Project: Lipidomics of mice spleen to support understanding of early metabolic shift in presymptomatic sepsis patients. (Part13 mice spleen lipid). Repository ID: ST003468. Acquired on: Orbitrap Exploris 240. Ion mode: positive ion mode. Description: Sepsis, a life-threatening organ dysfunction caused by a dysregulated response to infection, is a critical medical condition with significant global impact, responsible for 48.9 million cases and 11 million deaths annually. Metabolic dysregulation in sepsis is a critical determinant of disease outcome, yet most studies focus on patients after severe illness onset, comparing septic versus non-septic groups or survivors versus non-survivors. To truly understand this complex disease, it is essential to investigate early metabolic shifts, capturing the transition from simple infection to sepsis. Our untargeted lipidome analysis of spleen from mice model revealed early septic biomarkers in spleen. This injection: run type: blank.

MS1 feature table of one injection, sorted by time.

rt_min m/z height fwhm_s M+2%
15.02 543.842 7.8e4 76 -
15.02 1043.775 7.0e4 4 -
15.02 656.493 6.8e4 5 -
15.02 251.185 6.6e4 11 -
15.02 848.627 6.4e4 7 -
15.02 402.358 5.5e4 13 -
15.02 529.414 5.5e4 16 -
15.02 879.820 5.1e4 5 -
15.03 778.580 1.3e5 5 -
15.03 760.057 7.0e4 4 -
15.03 609.881 6.7e4 13 -
15.03 310.009 6.2e4 15 -
15.03 673.414 5.7e4 6 -
15.03 436.261 5.1e4 3 -
15.05 745.547 1.2e5 13 -
15.05 699.516 9.5e4 21 -
15.05 897.666 8.3e4 4 -
15.05 726.661 7.3e4 11 -
15.05 1062.781 6.4e4 8 -
15.05 817.275 5.9e4 5 -
15.05 480.426 4.7e4 9 -
15.06 521.829 9.7e4 15 -
15.06 439.382 7.9e4 117 -
15.06 911.665 7.5e4 5 -
15.06 854.627 7.0e4 5 -
15.06 796.702 6.9e4 11 -
15.06 346.880 6.2e4 10 -
15.06 549.918 6.1e4 52 -
15.06 691.505 6.0e4 5 -
15.06 628.464 5.7e4 24 -
15.07 777.574 9.6e4 21 -
15.07 695.021 8.6e4 20 -
15.07 811.601 8.2e4 12 -
15.07 537.535 6.9e4 81 -
15.07 571.429 6.8e4 23 -
15.07 1101.315 6.4e4 4 -
15.07 956.704 6.1e4 3 -
15.07 631.894 5.5e4 8 -
15.07 492.404 5.2e4 5 -
15.07 559.423 5.1e4 4 -
15.07 950.801 5.0e4 5 -
15.08 856.305 6.7e4 5 -
15.08 333.300 6.4e4 80 -
15.08 685.206 5.6e4 6 -
15.08 700.520 5.5e4 5 -
15.09 573.359 7.9e4 47 -
15.09 768.060 6.0e4 12 -
15.09 578.437 5.8e4 26 -
15.09 614.409 5.7e4 52 -
15.09 413.266 5.7e4 43 -
15.10 920.311 2.0e5 5 60
15.10 631.392 8.7e4 5 -
15.10 309.227 6.5e4 65 -
15.10 652.661 6.3e4 18 -
15.10 821.503 5.7e4 11 -
15.10 623.803 5.6e4 14 -
15.10 541.450 5.6e4 29 -
15.11 672.411 1.2e5 174 -
15.11 772.566 9.4e4 17 -
15.11 696.686 9.1e4 13 -
15.11 817.942 8.2e4 18 -
15.11 956.209 8.1e4 10 -
15.11 847.619 8.0e4 11 -
15.11 894.999 7.4e4 13 -
15.11 648.563 5.7e4 8 -
15.11 756.554 5.1e4 4 -
15.11 652.412 5.0e4 8 -
15.12 686.505 6.7e4 81 -
15.12 535.335 6.6e4 8 -
15.12 777.235 6.1e4 5 -
15.12 464.431 5.4e4 12 -
15.13 875.652 1.0e5 7 -
15.13 469.393 8.0e4 56 -
15.13 770.564 7.3e4 15 -
15.13 436.400 6.4e4 24 -
15.13 414.868 5.8e4 11 -
15.13 603.453 5.1e4 8 -
15.13 579.361 5.0e4 9 -
15.15 766.568 8.9e4 5 -
15.15 796.583 7.9e4 9 -
15.15 419.316 7.7e4 83 -
15.15 981.597 7.4e4 23 -
15.15 321.264 7.1e4 82 -
15.15 682.670 5.9e4 13 -
15.15 666.686 5.4e4 9 -
15.15 482.856 5.2e4 7 -
15.15 914.347 5.2e4 3 -
15.16 615.488 6.4e4 142 -
15.16 876.639 6.2e4 6 -
15.16 652.708 6.2e4 3 -
15.16 672.526 5.7e4 37 -
15.16 335.126 5.3e4 11 -
15.16 639.659 5.2e4 5 -
15.17 911.665 1.0e5 8 -
15.17 790.586 9.9e4 7 -
15.17 762.559 6.9e4 7 -
15.17 792.578 6.2e4 7 -
15.17 833.605 6.2e4 5 -
15.17 496.384 5.0e4 6 -
15.17 789.483 4.7e4 9 -
15.18 791.589 1.1e5 5 -
15.18 1082.311 9.0e4 3 -
15.18 688.520 8.1e4 39 -
15.18 568.348 6.0e4 22 -
15.18 486.867 5.3e4 5 -
15.18 220.039 4.8e4 50 -
15.18 294.867 4.7e4 9 -
15.18 371.227 4.7e4 4 -
15.18 732.446 4.6e4 7 -
15.19 1095.323 2.1e5 3 -
15.19 820.600 1.0e5 7 -
15.19 569.434 9.2e4 48 -
15.19 1421.168 8.2e4 9 -
15.19 1101.316 6.6e4 30 -
15.19 953.581 6.1e4 47 -
15.19 388.377 5.4e4 10 -
15.20 753.062 1.0e5 8 -
15.20 624.138 8.3e4 14 -
15.20 779.573 7.6e4 5 -
15.20 757.558 6.7e4 7 -
15.20 604.790 6.2e4 23 -
15.21 371.163 7.1e4 40 -
15.21 834.614 7.0e4 20 -
15.21 573.440 4.6e4 11 -
15.22 782.083 1.6e5 11 -
15.22 936.822 1.4e5 10 -
15.22 743.545 1.1e5 16 -
15.22 876.531 7.8e4 37 -
15.22 741.550 7.8e4 11 -
15.22 661.495 7.2e4 27 -
15.22 794.082 6.4e4 4 -
15.22 801.587 5.9e4 4 -
15.22 477.302 5.6e4 10 -
15.22 888.652 5.5e4 7 -
15.22 291.253 4.7e4 31 -
15.23 941.777 1.1e5 7 -
15.23 646.474 9.6e4 82 -
15.23 425.364 5.7e4 116 -
15.24 953.375 8.4e4 9 -
15.24 992.884 7.6e4 11 -
15.24 469.296 7.0e4 23 -
15.24 836.622 7.0e4 9 -
15.24 1035.681 6.1e4 44 -
15.24 1041.633 5.2e4 9 -
15.24 675.509 4.9e4 13 -
15.26 782.582 8.8e4 23 -
15.26 615.455 7.1e4 19 -
15.26 643.819 5.8e4 4 -
15.26 494.442 5.7e4 18 -
15.26 610.184 5.3e4 19 -
15.26 604.456 5.1e4 5 -
15.27 280.890 6.4e4 153 -
15.27 956.709 6.1e4 34 -
15.27 700.662 5.3e4 7 -
15.27 703.507 4.9e4 10 -
15.27 726.698 4.9e4 5 -
15.27 527.403 4.9e4 8 -
15.27 1101.814 4.7e4 5 -
15.28 631.393 5.7e4 22 -
15.28 241.204 5.7e4 19 -
15.28 371.227 4.7e4 4 -
15.29 666.681 6.0e4 17 -
15.29 913.747 5.4e4 13 -
15.30 830.420 1.8e5 4 -
15.30 964.853 5.5e4 11 -
15.30 847.619 4.8e4 5 -
15.31 754.691 6.4e4 16 -
15.31 674.504 5.2e4 37 -
15.32 972.773 8.3e4 13 -
15.32 977.726 8.1e4 8 -
15.32 993.698 6.1e4 10 -
15.32 808.592 5.8e4 5 -
15.32 908.792 5.5e4 11 -
15.32 587.868 5.2e4 44 -
15.32 825.606 4.9e4 8 -
15.32 639.659 4.6e4 17 -
15.33 768.708 1.6e5 13 -
15.33 733.578 8.2e4 6 -
15.33 710.702 6.4e4 10 -
15.33 769.565 6.2e4 5 -
15.33 755.696 5.2e4 7 -
15.33 949.688 5.2e4 5 -
15.33 789.483 4.8e4 23 -
15.34 717.600 1.6e5 13 -
15.34 796.582 6.8e4 34 -
15.36 801.587 7.9e4 7 -
15.36 740.712 7.0e4 13 -
15.37 653.408 4.9e4 35 -
15.38 779.579 7.0e4 13 -
15.38 869.648 5.5e4 5 -
15.39 994.331 1.3e5 6 -
15.39 812.596 5.6e4 9 -
15.40 995.332 1.4e5 7 49
15.40 682.514 5.9e4 7 -
15.40 835.622 4.9e4 7 -
15.41 863.636 6.4e4 13 -
15.42 762.561 5.1e4 9 -
15.43 1170.342 2.2e5 5 85
15.43 1169.343 1.8e5 3 -
15.43 856.636 7.1e4 13 -
15.43 1156.331 6.6e4 3 -
15.43 617.385 6.2e4 7 -
15.43 753.562 6.2e4 5 -
15.43 927.688 5.7e4 15 -
15.45 836.622 5.1e4 6 -
15.45 430.389 4.8e4 14 -
15.46 803.588 9.5e4 19 -
15.46 875.986 5.6e4 29 -
15.46 788.580 5.2e4 6 -
15.46 617.548 4.8e4 6 -
15.46 855.971 4.7e4 4 -
15.47 837.291 7.5e4 51 -
15.47 294.867 4.8e4 31 -
15.48 842.708 7.9e4 10 -
15.48 791.915 7.2e4 5 -
15.48 1043.773 5.1e4 13 -
15.49 847.664 5.4e4 12 -
15.49 767.560 5.3e4 8 -
15.49 705.518 4.7e4 7 -
15.50 680.692 7.4e4 13 -
15.50 529.414 5.1e4 38 -
15.50 755.552 5.1e4 8 -
15.50 717.522 4.9e4 8 -
15.51 691.505 5.6e4 4 -
15.51 760.226 5.4e4 13 -
15.52 817.276 7.3e4 23 -
15.52 1062.781 5.7e4 25 -
15.52 726.661 5.2e4 9 -
15.52 820.601 5.0e4 9 -
15.53 724.718 1.2e5 9 -
15.53 746.698 6.6e4 11 -
15.53 933.694 5.8e4 25 -
15.53 837.622 5.7e4 21 -
15.53 607.960 5.6e4 13 -
15.53 624.138 5.4e4 30 -
15.53 656.495 4.8e4 19 -
15.54 808.593 4.8e4 9 -
15.56 601.374 5.1e4 24 -
15.57 760.549 6.8e4 12 -
15.57 772.568 6.0e4 9 -
15.58 793.580 5.5e4 8 -
15.58 792.572 5.5e4 20 -
15.59 628.464 5.0e4 15 -
15.60 856.723 6.0e4 12 -
15.60 830.609 4.9e4 22 -
15.61 740.883 4.8e4 16 -
15.62 758.222 6.4e4 15 -
15.62 704.780 5.9e4 11 -
15.62 786.909 4.6e4 4 -
15.63 934.880 2.3e5 7 21
15.63 703.508 6.1e4 13 -
15.63 760.056 4.9e4 4 -
15.63 425.914 4.7e4 7 -
15.63 965.716 4.6e4 5 -
15.64 1069.351 1.3e5 5 60
15.64 1068.349 1.1e5 5 -
15.64 733.544 7.4e4 20 -
15.64 849.627 6.7e4 16 -
15.64 329.005 6.0e4 81 -
15.64 861.678 6.0e4 14 -
15.64 780.572 5.6e4 9 -
15.64 753.561 5.1e4 7 -
15.66 894.662 6.4e4 15 -
15.66 1043.770 5.9e4 20 -
15.66 568.348 5.2e4 19 -
15.66 914.347 5.0e4 22 -
15.67 1243.359 2.0e5 4 -
15.67 1230.351 6.1e4 3 -
15.67 795.582 4.8e4 5 -
15.68 875.697 6.4e4 14 -
15.68 273.167 6.3e4 92 -
15.68 755.552 5.9e4 6 -
15.68 912.787 4.9e4 14 -
15.68 732.447 4.9e4 32 -
15.69 710.520 5.8e4 24 -
15.70 762.561 5.6e4 14 -
15.70 821.502 4.7e4 6 -
15.71 1071.793 6.2e4 12 -
15.71 858.451 5.6e4 3 -
15.72 745.628 1.4e5 9 -
15.72 761.607 1.0e5 7 -
15.72 453.344 7.7e4 48 -
15.72 791.588 6.5e4 12 -
15.72 788.577 6.4e4 4 -
15.72 738.733 5.4e4 10 -
15.72 978.761 5.0e4 12 -
15.72 595.372 4.7e4 7 -
15.72 972.721 4.6e4 5 -
15.73 782.724 8.8e4 10 -
15.73 820.601 6.7e4 4 -
15.73 1062.781 5.1e4 6 -
15.73 571.430 4.8e4 18 -
15.74 796.740 1.5e5 12 -
15.74 414.868 5.6e4 39 -
15.74 760.717 5.4e4 9 -
15.74 578.437 5.3e4 19 -
15.74 1068.647 4.8e4 10 -
15.74 794.583 4.8e4 12 -
15.75 499.816 5.9e4 12 -
15.76 876.642 5.6e4 9 -
15.78 767.064 7.3e4 5 -
15.78 766.693 6.8e4 8 -
15.78 792.572 5.2e4 9 -
15.78 656.495 4.9e4 15 -
15.78 541.450 4.6e4 14 -
15.79 866.780 6.9e4 12 -
15.79 1130.334 5.1e4 8 -
15.79 760.229 5.0e4 9 -
15.79 771.649 4.7e4 5 -
15.80 734.527 5.5e4 9 -
15.80 991.734 4.9e4 6 -
15.81 871.740 1.0e5 13 -
15.81 806.593 5.0e4 9 -
15.83 870.739 1.1e5 14 -
15.83 753.560 8.3e4 10 -
15.83 927.687 6.7e4 17 -
15.83 256.300 5.5e4 44 -
15.83 770.564 5.2e4 5 -
15.83 965.712 5.1e4 7 -
15.83 1013.749 4.8e4 20 -
15.84 847.619 5.9e4 7 -
15.84 855.970 4.6e4 9 -
15.85 1142.368 9.8e4 3 94
15.85 755.695 6.6e4 11 -
15.85 674.504 5.3e4 8 -
15.86 703.507 7.5e4 7 -
15.86 812.595 6.9e4 5 -
15.86 287.200 6.0e4 51 -
15.86 793.711 5.8e4 5 -
15.86 623.804 4.6e4 6 -
15.87 1317.381 1.7e5 3 -
15.87 708.723 1.1e5 7 -
15.87 675.508 6.4e4 4 -
15.87 604.456 6.2e4 20 -
15.88 774.732 1.1e5 9 -
15.88 628.500 1.0e5 119 -
15.88 990.782 8.1e4 3 -
15.88 758.223 7.7e4 3 -
15.88 848.626 6.6e4 10 -
15.88 777.235 6.3e4 6 -
15.88 595.371 5.0e4 7 -
15.88 691.508 4.7e4 10 -
15.90 792.707 1.2e5 7 -
15.90 663.166 9.2e4 8 -
15.90 612.374 8.9e4 96 -
15.90 483.409 8.6e4 148 -
15.90 817.943 7.1e4 33 -
15.90 279.159 6.2e4 50 -
15.90 848.769 5.6e4 7 -
15.90 578.437 5.4e4 6 -
15.90 769.897 5.4e4 5 -
15.90 277.910 4.7e4 30 -
15.91 754.692 1.6e5 9 -
15.91 598.453 1.1e5 5 -
15.91 772.566 1.0e5 10 -
15.91 760.551 9.1e4 4 -
15.91 811.758 7.4e4 8 -
15.91 1101.315 7.1e4 12 -
15.91 846.836 6.9e4 7 -
15.91 496.385 5.5e4 5 -
15.91 865.529 5.3e4 19 -
15.92 784.576 1.2e5 6 -
15.92 733.545 1.2e5 11 -
15.92 565.855 1.1e5 13 -
15.92 724.559 9.3e4 7 -
15.92 753.753 9.2e4 3 -
15.92 836.623 8.5e4 10 -
15.92 469.296 7.7e4 33 -
15.92 584.358 7.4e4 28 -
15.92 327.008 7.1e4 142 -
15.92 730.704 6.9e4 9 -
15.92 801.587 6.8e4 11 -
15.92 388.378 6.6e4 13 -
15.92 811.604 6.6e4 31 -
15.92 933.694 6.5e4 14 -
15.92 736.586 5.8e4 8 -
15.92 823.679 5.3e4 5 -
15.92 500.379 5.2e4 8 -
15.92 615.455 5.1e4 4 -
15.93 726.643 2.2e5 5 -
15.93 770.707 1.8e5 12 -
15.93 798.593 1.4e5 11 -
15.93 896.769 1.2e5 5 -
15.93 356.909 1.1e5 27 -
15.93 782.582 1.1e5 7 -
15.93 752.750 1.0e5 9 -
15.93 631.393 1.0e5 14 -
15.93 780.709 1.0e5 8 -
15.93 818.594 1.0e5 18 -
15.93 301.141 9.5e4 18 -
15.93 937.572 8.6e4 34 -
15.93 491.309 8.4e4 30 -
15.93 895.335 8.0e4 14 -
15.93 688.520 7.7e4 39 -
15.93 996.604 7.7e4 53 -
15.93 357.147 7.6e4 40 -
15.93 369.428 7.5e4 77 -
15.93 1040.632 7.3e4 38 -
15.93 898.666 6.8e4 5 -
15.93 1071.792 6.8e4 9 -
